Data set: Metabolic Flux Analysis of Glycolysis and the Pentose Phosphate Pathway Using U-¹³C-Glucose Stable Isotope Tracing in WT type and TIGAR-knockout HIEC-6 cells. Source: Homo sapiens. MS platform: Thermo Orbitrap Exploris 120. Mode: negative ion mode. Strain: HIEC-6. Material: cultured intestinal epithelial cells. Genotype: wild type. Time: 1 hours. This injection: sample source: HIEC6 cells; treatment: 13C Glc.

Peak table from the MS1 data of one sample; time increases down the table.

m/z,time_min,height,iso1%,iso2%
192.9114,5.97,7.7e5,-,-
114.9341,5.97,4.4e5,-,-
350.8605,5.97,3.3e5,-,-
388.9582,5.97,2.3e5,-,-
282.9578,5.97,1.9e5,-,-
200.8512,5.97,1.9e5,-,-
178.8843,5.97,7.1e5,-,-
289.0331,5.97,3.4e5,9,-
190.9860,5.97,2.0e5,-,-
172.0008,5.97,1.7e5,-,-
440.1325,5.98,4.4e5,17,-
168.9893,5.98,6.8e5,-,-
189.0517,5.98,4.7e5,8,-
176.9359,5.98,2.7e5,-,-
180.8421,5.99,2.5e5,-,-
274.8800,5.99,2.4e5,-,-
203.0674,5.99,2.1e5,-,-
117.9287,6.00,1.1e6,-,-
402.9949,6.00,3.1e5,13,-
273.8831,6.00,7.6e5,10,-
117.9287,6.01,1.1e6,-,-
270.8888,6.01,2.0e5,-,-
201.0255,6.02,3.2e5,-,-
117.9287,6.02,1.3e6,-,-
236.9713,6.02,9.7e5,-,-
114.9341,6.02,6.0e5,-,-
118.9269,6.02,3.7e5,-,-
196.9100,6.02,3.5e5,-,-
177.9031,6.02,3.4e5,-,-
99.9257,6.02,3.1e5,-,-
274.9613,6.02,1.7e5,-,-
132.0302,6.03,5.1e5,-,-
168.9893,6.03,7.4e5,-,-
88.0404,6.03,1.7e5,-,-
317.0578,6.03,1.7e5,-,-
192.9114,6.04,1.2e6,-,-
191.0197,6.04,8.3e5,8,-
114.9341,6.04,6.3e5,-,-
118.9269,6.04,3.8e5,-,-
111.0088,6.04,3.1e5,10,-
133.0143,6.05,1.2e6,5,3
158.9391,6.05,9.8e5,3,-
115.0037,6.05,4.3e5,-,-
99.9257,6.05,3.6e5,-,-
536.0689,6.06,5.6e5,17,-
242.0799,6.06,4.9e5,11,-
99.9257,6.07,3.2e5,-,-
196.9044,6.07,3.4e5,-,-
118.9269,6.07,3.4e5,-,-
133.0143,6.08,9.6e5,-,-
236.9528,6.08,9.0e5,-,-
114.9341,6.08,6.8e5,-,-
177.9031,6.08,4.0e5,-,-
192.9114,6.09,1.3e6,-,-
176.8953,6.09,1.0e6,-,-
117.9287,6.10,1.5e6,-,-
265.0426,6.10,9.9e5,-,-
259.0224,6.10,2.4e5,-,-
118.9269,6.10,3.3e5,-,-
284.9196,6.10,1.9e5,-,-
191.0197,6.11,6.4e5,-,-
99.9257,6.11,4.2e5,-,-
314.9302,6.11,2.1e5,-,-
364.9677,6.12,3.9e5,17,-
199.8510,6.12,1.0e6,-,-
316.8901,6.12,2.6e5,26,-
275.8722,6.12,2.2e5,17,-
516.1068,6.13,1.4e6,14,8
292.8367,6.13,1.3e6,-,-
135.8948,6.13,7.4e5,-,-
98.9559,6.13,6.2e5,-,-
256.8616,6.13,3.1e5,-,-
201.0255,6.13,2.8e5,-,-
200.8512,6.13,2.7e5,-,-
198.8931,6.13,2.6e5,-,-
219.8523,6.13,1.9e5,-,-
278.8096,6.13,6.6e5,25,5
174.9374,6.13,5.7e5,-,-
194.8910,6.13,4.5e5,-,-
198.8811,6.13,4.0e5,-,-
218.8579,6.13,3.4e5,-,-
132.9002,6.13,3.3e5,-,-
180.8421,6.13,2.6e5,-,-
374.7975,6.13,2.3e5,33,-
614.0740,6.13,2.0e5,-,-
97.9595,6.13,1.7e5,-,-
197.8855,6.14,1.0e6,12,6
260.8395,6.14,7.9e5,-,-
168.9893,6.14,7.3e5,-,-
261.8349,6.14,4.4e5,-,-
257.8450,6.14,3.2e5,-,-
180.8827,6.14,3.1e5,-,-
198.8838,6.14,2.8e5,-,-
200.9451,6.14,1.7e5,-,-
316.7791,6.14,1.4e6,-,-
276.8205,6.14,1.2e6,25,6
197.8950,6.14,7.1e5,13,-
213.8988,6.14,2.6e5,-,-
293.8367,6.14,2.3e5,-,-
314.7846,6.14,2.2e5,24,-
318.8675,6.14,2.2e5,-,-
356.7869,6.14,2.1e5,38,-
404.9042,6.14,1.8e5,-,-
274.8722,6.15,1.2e6,-,-
178.8843,6.15,7.3e5,-,-
317.7792,6.15,5.2e5,-,-
372.8084,6.15,3.2e5,-,-
178.8441,6.15,2.6e5,-,-
336.8781,6.15,2.5e5,34,-
354.7979,6.15,1.7e5,32,-
318.7779,6.15,1.7e5,-,-
132.9002,6.15,3.1e5,-,-
215.8595,6.15,3.0e5,25,46
137.8919,6.15,2.9e5,-,-
588.0750,6.15,5.2e5,23,-
114.9341,6.15,5.2e5,-,-
368.0768,6.15,2.3e5,-,-
641.0906,6.15,2.0e5,-,-
594.0951,6.16,2.5e5,18,-
133.0143,6.16,4.4e5,-,-
78.9590,6.17,1.5e6,-,-
117.9287,6.17,1.4e6,-,-
176.8952,6.17,9.4e5,-,-
177.9031,6.17,3.3e5,-,-
96.9696,6.18,1.6e6,-,-
96.9601,6.18,5.8e5,-,-
192.9114,6.18,1.3e6,-,-
176.8953,6.18,1.0e6,-,-
114.9341,6.18,7.0e5,-,-
196.9043,6.18,3.6e5,-,-
201.0255,6.18,2.7e5,-,-
168.9893,6.19,7.9e5,4,-
273.8831,6.19,7.6e5,-,-
282.9577,6.20,1.8e5,-,-
141.0169,6.20,1.2e6,-,-
118.9269,6.20,4.2e5,-,-
350.8605,6.20,2.8e5,-,-
114.9341,6.21,6.6e5,-,-
191.9838,6.21,3.9e5,-,-
141.0169,6.21,1.2e6,-,-
485.1988,6.22,4.8e5,21,-
259.0224,6.22,3.9e5,7,-
114.9341,6.22,5.7e5,-,-
270.8888,6.22,2.0e5,-,-
274.8799,6.23,2.7e5,-,-
96.9696,6.23,1.4e6,-,-
99.9256,6.23,3.5e5,-,-
191.0197,6.24,5.3e5,-,-
275.0885,6.24,1.2e6,11,-
117.9287,6.24,9.2e5,-,-
178.8842,6.24,7.9e5,-,-
346.0558,6.24,2.3e5,-,-
682.8650,6.24,4.5e5,-,-
194.9007,6.25,5.2e5,-,-
133.0143,6.25,4.6e5,-,-
375.0137,6.25,3.1e5,-,-
659.8854,6.25,2.6e5,-,-
317.7792,6.25,2.2e5,-,-
681.8672,6.25,2.0e5,-,-
563.9026,6.25,1.3e6,23,12
296.8202,6.25,9.1e5,-,-
158.9391,6.25,7.1e5,-,-
644.9091,6.25,2.3e5,-,-
573.8976,6.25,2.3e5,61,-
500.9501,6.25,1.8e5,-,-
280.9493,6.26,1.4e6,20,-
482.9395,6.26,8.5e5,-,-
280.4504,6.26,8.4e5,12,-
660.8831,6.26,5.7e5,-,-
517.4742,6.26,2.3e5,64,-
556.4283,6.26,1.8e5,-,-
621.9293,6.26,7.4e5,64,33
217.0030,6.26,7.0e5,-,-
481.9419,6.26,6.2e5,-,-
427.8514,6.26,6.0e5,-,-
533.9483,6.26,3.4e5,-,-
605.9133,6.26,2.6e5,-,-
85.0043,6.26,2.3e5,-,-
826.8952,6.26,2.3e5,134,-
483.9361,6.26,2.1e5,-,-
838.3838,6.26,2.1e5,65,-
334.8391,6.26,1.8e5,-,-
565.9553,6.26,1.7e5,-,-
197.8950,6.27,1.6e6,12,-
178.8843,6.27,1.5e6,-,-
263.4753,6.27,1.4e6,23,-
191.0197,6.27,1.3e6,10,-
201.0255,6.27,1.1e6,6,14
584.8880,6.27,8.8e5,17,-
392.9033,6.27,7.8e5,-,-
527.9580,6.27,6.4e5,21,12
194.9008,6.27,6.2e5,-,-
111.0088,6.27,5.1e5,-,-
133.0143,6.27,5.0e5,-,-
625.9491,6.27,2.8e5,-,-
563.4055,6.27,2.8e5,-,-
368.9993,6.27,2.7e5,-,-
297.8203,6.27,2.4e5,-,-
815.9053,6.27,2.4e5,122,-
114.9493,6.27,1.8e5,-,-
